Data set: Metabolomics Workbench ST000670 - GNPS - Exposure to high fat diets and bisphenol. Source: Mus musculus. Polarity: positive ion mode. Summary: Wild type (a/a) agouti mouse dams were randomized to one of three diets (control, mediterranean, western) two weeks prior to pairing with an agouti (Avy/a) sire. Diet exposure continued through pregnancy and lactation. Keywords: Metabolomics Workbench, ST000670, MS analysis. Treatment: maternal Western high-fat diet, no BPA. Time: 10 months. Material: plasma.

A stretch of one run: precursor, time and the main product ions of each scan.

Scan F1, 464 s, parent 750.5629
{"ions": [[88.113, 47], [184.074, 53], [369.353, 32], [580.537, 48], [663.456, 38], [708.511, 35], [721.506, 999], [750.559, 487]]}

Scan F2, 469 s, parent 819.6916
{"ions": [[184.074, 999], [795.672, 52], [813.682, 828], [819.686, 131]]}

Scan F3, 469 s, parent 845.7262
{"ions": [[184.073, 108], [652.599, 194], [776.592, 295], [787.606, 78], [787.666, 357], [835.666, 999], [845.714, 65]]}

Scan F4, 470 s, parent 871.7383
{"ions": [[184.074, 318], [790.633, 130], [813.685, 999], [848.652, 932], [871.735, 152]]}

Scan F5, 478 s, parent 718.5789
{"ions": [[184.073, 72], [271.241, 46], [313.268, 58], [339.290, 315], [363.285, 48], [627.531, 94], [645.542, 149], [662.568, 180], [700.563, 76], [718.579, 999]]}

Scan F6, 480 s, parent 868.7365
{"ions": [[184.074, 170], [810.604, 159], [824.653, 66], [850.668, 999], [868.728, 103]]}

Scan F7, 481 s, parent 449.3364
{"ions": [[59.063, 999], [449.336, 478]]}

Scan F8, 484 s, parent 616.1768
{"ions": [[236.238, 153], [252.269, 83], [264.270, 589], [369.351, 722], [413.264, 147], [558.556, 142], [576.570, 961], [577.462, 143], [594.579, 279], [616.178, 999]]}

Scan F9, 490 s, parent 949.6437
{"ions": [[184.073, 184], [764.597, 43], [810.602, 61], [823.665, 177], [866.665, 999], [949.639, 44]]}

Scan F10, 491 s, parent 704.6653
{"ions": [[59.063, 101], [262.252, 63], [475.418, 119], [548.498, 74], [576.538, 139], [579.538, 999], [610.589, 63], [628.602, 101], [694.548, 110], [704.666, 402]]}

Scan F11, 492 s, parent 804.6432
{"ions": [[184.074, 313], [373.200, 69], [413.269, 56], [414.270, 60], [579.532, 123], [704.567, 45], [704.670, 85], [741.546, 653], [745.475, 77], [804.647, 999]]}

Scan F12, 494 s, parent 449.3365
{"ions": [[59.063, 704], [59.086, 55], [185.135, 31], [383.331, 999], [449.333, 109]]}

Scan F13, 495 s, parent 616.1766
{"ions": [[221.112, 32], [383.350, 31], [553.460, 961], [557.173, 125], [589.457, 172], [589.531, 460], [616.177, 999]]}

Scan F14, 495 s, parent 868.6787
{"ions": [[184.074, 300], [808.593, 212], [810.606, 58], [842.664, 999], [868.677, 681]]}

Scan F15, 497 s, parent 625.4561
{"ions": [[257.115, 65], [369.353, 79], [420.356, 38], [421.356, 76], [477.425, 127], [550.506, 66], [550.628, 999], [603.458, 37], [625.459, 310]]}

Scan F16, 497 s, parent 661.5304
{"ions": [[257.112, 241], [369.353, 160], [391.292, 54], [477.420, 60], [550.627, 999], [603.484, 54], [616.177, 82], [625.457, 935], [625.510, 82], [661.522, 233]]}

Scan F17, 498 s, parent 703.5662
{"ions": [[184.074, 147], [335.222, 250], [369.351, 683], [656.165, 180], [657.172, 162], [662.612, 132], [669.538, 426], [698.599, 131], [698.671, 382], [703.566, 999]]}

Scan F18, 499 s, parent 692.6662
{"ions": [[282.279, 113], [300.293, 69], [369.342, 78], [616.607, 170], [630.620, 56], [631.560, 64], [648.629, 471], [656.594, 415], [666.640, 999], [692.670, 297]]}

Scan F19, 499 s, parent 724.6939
{"ions": [[264.277, 84], [300.295, 104], [648.636, 453], [656.601, 580], [666.557, 190], [666.638, 999], [692.576, 143], [692.612, 158], [692.663, 445], [724.689, 195]]}

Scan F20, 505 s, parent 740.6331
{"ions": [[264.269, 282], [282.275, 186], [413.266, 679], [467.373, 780], [502.521, 132], [551.508, 266], [612.613, 187], [630.616, 871], [648.627, 458], [740.632, 999]]}

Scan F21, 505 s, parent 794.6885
{"ions": [[184.073, 214], [264.269, 119], [467.369, 40], [614.621, 56], [648.630, 35], [740.550, 54], [740.642, 68], [776.605, 63], [776.650, 812], [794.682, 999]]}

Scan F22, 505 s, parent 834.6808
{"ions": [[184.074, 116], [693.611, 7], [797.691, 9], [815.700, 233], [834.678, 999]]}

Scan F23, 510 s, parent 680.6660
{"ions": [[59.063, 142], [604.603, 31], [607.388, 32], [663.455, 92], [670.611, 999], [680.666, 879]]}

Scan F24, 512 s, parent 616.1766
{"ions": [[264.268, 517], [282.277, 79], [574.594, 44], [586.598, 68], [604.601, 999], [616.177, 320]]}

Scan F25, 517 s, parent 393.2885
{"ions": [[149.024, 327], [149.130, 65], [150.025, 292], [151.025, 142], [161.130, 95], [233.227, 105], [247.242, 60], [281.162, 77], [369.352, 999], [393.289, 147]]}

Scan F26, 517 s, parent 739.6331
{"ions": [[59.063, 109], [369.351, 119], [687.582, 33], [703.566, 999], [726.543, 55], [726.637, 408], [726.704, 54], [727.565, 70], [739.633, 839]]}

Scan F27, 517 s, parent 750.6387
{"ions": [[359.219, 39], [369.352, 283], [703.563, 530], [726.528, 36], [726.638, 326], [727.589, 43], [739.524, 125], [739.636, 878], [739.685, 36], [750.639, 999]]}

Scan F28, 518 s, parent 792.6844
{"ions": [[369.353, 156], [597.478, 128], [703.562, 101], [721.475, 114], [726.630, 97], [739.634, 153], [750.569, 112], [750.647, 462], [780.548, 999], [780.659, 191]]}

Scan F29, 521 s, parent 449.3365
{"ions": [[59.062, 422], [301.142, 50], [383.333, 51], [413.267, 999], [449.338, 282]]}

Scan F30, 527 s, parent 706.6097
{"ions": [[264.267, 88], [293.211, 113], [367.334, 170], [369.351, 999], [370.355, 224], [385.346, 372], [618.618, 612], [636.629, 137], [679.562, 139], [706.611, 218]]}

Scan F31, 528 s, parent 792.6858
{"ions": [[88.113, 151], [355.189, 68], [369.351, 334], [370.355, 435], [688.575, 40], [706.577, 26], [723.532, 292], [723.608, 182], [723.719, 27], [792.680, 999]]}

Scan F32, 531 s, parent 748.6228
{"ions": [[357.204, 125], [369.351, 102], [725.548, 999], [725.625, 273], [748.621, 454]]}

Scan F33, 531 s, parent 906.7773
{"ions": [[184.074, 101], [577.518, 146], [589.486, 82], [615.498, 172], [747.614, 84], [761.593, 999], [853.727, 37], [871.740, 141], [906.770, 999]]}

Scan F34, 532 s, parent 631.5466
{"ions": [[147.115, 58], [223.082, 54], [229.196, 54], [293.211, 472], [369.350, 999], [478.355, 78], [478.392, 663], [478.424, 52], [478.533, 209], [631.540, 403]]}

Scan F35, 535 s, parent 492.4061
{"ions": [[102.128, 999], [251.046, 47], [307.116, 60], [363.168, 133], [419.237, 127], [429.371, 308], [449.335, 213], [449.368, 35], [475.293, 81], [492.405, 381]]}

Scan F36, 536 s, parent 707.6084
{"ions": [[383.313, 111], [409.330, 157], [577.521, 115], [646.651, 108], [647.563, 233], [664.661, 538], [682.476, 65], [682.599, 282], [682.666, 999], [707.608, 376]]}

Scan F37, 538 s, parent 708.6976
{"ions": [[59.062, 107], [409.329, 66], [603.535, 41], [672.625, 999], [708.696, 697]]}

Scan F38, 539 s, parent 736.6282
{"ions": [[383.366, 192], [409.329, 102], [411.350, 38], [603.535, 59], [672.627, 263], [701.581, 41], [708.614, 245], [708.696, 999], [719.578, 31], [736.639, 230]]}

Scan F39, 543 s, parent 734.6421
{"ions": [[88.113, 97], [184.073, 255], [383.367, 213], [435.348, 93], [437.362, 179], [529.458, 139], [601.516, 142], [616.175, 108], [636.544, 54], [734.635, 999]]}

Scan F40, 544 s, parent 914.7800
{"ions": [[597.487, 58], [599.501, 279], [601.517, 52], [879.743, 773], [897.748, 61], [904.755, 37], [909.713, 999], [914.774, 666]]}

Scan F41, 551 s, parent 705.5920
{"ions": [[369.349, 182], [383.330, 744], [384.333, 486], [411.343, 313], [439.378, 411], [467.408, 793], [523.476, 215], [652.655, 447], [684.611, 999], [705.595, 948]]}

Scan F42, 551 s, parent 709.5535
{"ions": [[369.348, 50], [383.329, 121], [384.336, 146], [439.376, 55], [467.408, 95], [652.657, 44], [684.607, 129], [705.517, 45], [705.597, 197], [709.551, 999]]}

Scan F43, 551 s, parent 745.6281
{"ions": [[367.225, 80], [369.354, 40], [370.354, 49], [617.183, 30], [709.556, 55], [711.569, 454], [735.568, 999], [735.642, 111], [745.619, 92]]}

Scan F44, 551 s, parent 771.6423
{"ions": [[59.062, 110], [369.346, 61], [370.356, 62], [709.544, 70], [711.571, 488], [735.568, 999], [735.645, 195], [745.575, 52], [745.620, 261], [771.638, 464]]}

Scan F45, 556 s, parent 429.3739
{"ions": [[149.023, 103], [149.098, 57], [150.027, 105], [163.109, 124], [165.092, 220], [205.122, 55], [359.212, 64], [360.350, 999], [393.297, 239], [429.374, 645]]}

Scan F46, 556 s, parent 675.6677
{"ions": [[360.352, 580], [640.626, 999], [641.690, 138], [642.110, 70], [642.279, 185], [642.476, 288], [642.667, 98], [642.877, 66], [658.639, 73], [675.664, 131]]}

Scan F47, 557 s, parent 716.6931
{"ions": [[59.063, 193], [680.620, 324], [703.557, 81], [703.695, 999], [716.692, 485]]}

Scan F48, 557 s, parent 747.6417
{"ions": [[59.063, 189], [184.073, 128], [369.351, 482], [680.619, 187], [703.583, 101], [703.692, 631], [716.695, 472], [734.561, 670], [734.644, 992], [747.637, 999]]}

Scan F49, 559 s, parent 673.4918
{"ions": [[147.117, 57], [161.134, 50], [303.234, 68], [358.339, 78], [369.353, 999], [370.356, 192], [371.360, 109], [638.617, 426], [641.630, 305], [671.579, 678]]}

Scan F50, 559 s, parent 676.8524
{"ions": [[360.354, 186], [361.358, 211], [640.631, 32], [641.633, 999], [659.645, 33]]}

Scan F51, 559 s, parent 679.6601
{"ions": [[360.352, 143], [361.357, 159], [641.634, 999], [642.636, 31], [644.642, 228], [661.668, 54]]}

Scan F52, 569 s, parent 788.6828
{"ions": [[102.128, 81], [184.073, 522], [185.077, 37], [489.394, 89], [491.410, 149], [599.501, 37], [601.518, 166], [745.625, 79], [774.674, 726], [788.676, 999]]}

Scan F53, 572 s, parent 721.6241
{"ions": [[59.063, 151], [295.230, 34], [317.211, 30], [369.352, 163], [370.355, 15], [663.571, 23], [685.553, 341], [704.737, 20], [708.630, 282], [721.625, 999]]}

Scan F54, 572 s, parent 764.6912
{"ions": [[102.128, 93], [617.185, 53], [685.551, 70], [708.634, 77], [721.473, 46], [721.622, 350], [750.554, 131], [750.678, 999], [764.686, 317]]}

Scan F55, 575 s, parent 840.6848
{"ions": [[543.440, 37], [599.501, 52], [782.566, 140], [795.621, 69], [817.609, 999]]}

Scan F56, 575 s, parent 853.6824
{"ions": [[59.062, 91], [543.435, 100], [599.503, 218], [760.585, 41], [782.567, 217], [795.627, 103], [817.610, 859], [823.685, 69], [840.697, 999], [853.682, 917]]}

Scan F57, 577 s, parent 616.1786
{"ions": [[143.015, 18], [329.215, 44], [391.284, 12], [413.265, 126], [464.375, 16], [498.148, 26], [515.411, 108], [532.444, 38], [557.165, 100], [616.175, 999]]}

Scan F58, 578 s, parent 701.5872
{"ions": [[383.368, 219], [407.253, 42], [413.274, 64], [498.166, 34], [557.162, 106], [579.533, 999], [616.177, 532], [676.247, 44], [676.700, 63], [694.539, 141]]}

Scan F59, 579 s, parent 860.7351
{"ions": [[184.073, 175], [601.518, 92], [810.600, 999], [860.734, 86]]}

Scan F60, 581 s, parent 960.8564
{"ions": [[88.114, 60], [631.490, 70], [639.503, 44], [649.524, 224], [895.682, 679], [895.735, 350], [931.692, 108], [931.748, 405], [931.807, 999], [943.789, 65]]}
